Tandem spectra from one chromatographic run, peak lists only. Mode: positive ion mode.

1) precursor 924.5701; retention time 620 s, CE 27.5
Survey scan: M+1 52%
86.097 / 24.9
91.951 / 5.2
146.982 / 35.8
651.538 / 12.8
673.519 / 100.0
797.513 / 27.1
856.583 / 10.0

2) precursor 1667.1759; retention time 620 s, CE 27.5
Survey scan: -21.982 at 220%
146.982 / 46.7
184.074 / 85.4
198.089 / 12.1
627.534 / 8.1
649.518 / 58.0
650.524 / 23.7
673.519 / 100.0
674.522 / 58.1
773.516 / 21.5
797.512 / 34.9
798.518 / 20.0
832.582 / 16.3
856.584 / 21.1
857.588 / 15.8

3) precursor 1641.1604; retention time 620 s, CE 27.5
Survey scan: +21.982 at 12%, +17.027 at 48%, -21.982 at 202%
146.982 / 42.6
184.074 / 33.4
198.089 / 8.7
573.488 / 11.2
623.505 / 9.7
652.538 / 9.6
673.518 / 100.0
674.522 / 49.9
675.532 / 10.6
756.557 / 9.8
797.516 / 37.1
798.516 / 13.5
856.588 / 22.4
857.597 / 12.6

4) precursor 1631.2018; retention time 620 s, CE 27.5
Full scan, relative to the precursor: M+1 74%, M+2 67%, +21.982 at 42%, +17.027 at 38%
146.982 / 7.6
184.074 / 100.0
185.078 / 8.6
673.516 / 10.6
674.531 / 8.7

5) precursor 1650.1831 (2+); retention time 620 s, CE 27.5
611.553 / 11.3
633.526 / 27.6
673.519 / 100.0
674.525 / 32.0
675.525 / 15.2
757.520 / 46.1
797.514 / 57.3
798.519 / 18.9
816.585 / 28.0
856.582 / 57.8
857.589 / 22.8
951.945 / 11.2
1760.313 / 11.5
1956.873 / 12.2

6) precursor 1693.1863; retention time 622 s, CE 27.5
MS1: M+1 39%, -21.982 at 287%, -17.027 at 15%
146.982 / 41.5
651.537 / 9.8
652.542 / 12.2
673.518 / 87.4
674.522 / 100.0
675.526 / 59.5
676.531 / 10.9
797.509 / 30.9
798.511 / 32.5
799.519 / 22.2
800.527 / 8.5
856.584 / 16.2
857.589 / 19.8
858.592 / 14.2

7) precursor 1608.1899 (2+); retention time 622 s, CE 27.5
375.260 / 19.9
507.493 / 24.4
673.517 / 100.0
674.530 / 59.7
731.503 / 23.2
756.565 / 29.0
797.509 / 50.2
798.523 / 42.4
823.265 / 24.9
856.584 / 53.0
857.595 / 34.5
1600.469 / 27.7
2510.647 / 29.0
2821.538 / 26.7

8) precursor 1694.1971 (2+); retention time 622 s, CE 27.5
666.093 / 12.3
673.519 / 72.5
674.520 / 100.0
675.525 / 74.3
676.529 / 49.5
797.512 / 42.2
798.517 / 41.9
799.515 / 53.4
800.525 / 28.9
856.586 / 37.5
857.591 / 41.0
858.586 / 51.2
859.607 / 17.1
860.618 / 19.0

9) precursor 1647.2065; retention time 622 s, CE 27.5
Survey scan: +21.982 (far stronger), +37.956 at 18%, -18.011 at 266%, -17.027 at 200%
146.982 / 7.2
184.074 / 100.0
185.078 / 12.7
507.501 / 4.5
507.569 / 6.0
673.518 / 19.6
674.523 / 8.6
797.510 / 5.1

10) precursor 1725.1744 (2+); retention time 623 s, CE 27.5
278.398 / 8.8
279.482 / 8.8
334.368 / 8.8
651.528 / 9.3
673.520 / 100.0
674.527 / 29.0
797.506 / 73.5
798.517 / 23.3
834.605 / 12.1
856.586 / 53.6
857.590 / 22.7
1323.243 / 11.2
1970.910 / 12.6

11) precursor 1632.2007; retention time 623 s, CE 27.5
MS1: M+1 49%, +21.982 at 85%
146.982 / 13.5
184.074 / 100.0
185.077 / 4.4
198.089 / 4.3
394.066 / 4.1
464.952 / 4.5
491.798 / 5.4
570.530 / 6.8
673.520 / 18.4
674.530 / 8.7
697.483 / 6.7

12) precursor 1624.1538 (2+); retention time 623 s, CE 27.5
570.530 / 16.0
573.491 / 30.0
673.519 / 100.0
674.525 / 24.3
731.502 / 29.3
756.561 / 23.0
790.570 / 18.6
797.510 / 58.9
798.519 / 25.3
856.591 / 53.0
857.593 / 24.0
1020.976 / 16.5
1636.935 / 18.6
2091.662 / 17.1

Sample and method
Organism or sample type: Mus musculus
Acquired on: Thermo Q Exactive Orbitrap
This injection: treatment: dimethyl fumarate; material: blood plasma; medium: high-fat diet; diet: HFD; chromatography: Reversed phase; Thermo Acclaim C30 (150 x 2.1mm,3um)
Project: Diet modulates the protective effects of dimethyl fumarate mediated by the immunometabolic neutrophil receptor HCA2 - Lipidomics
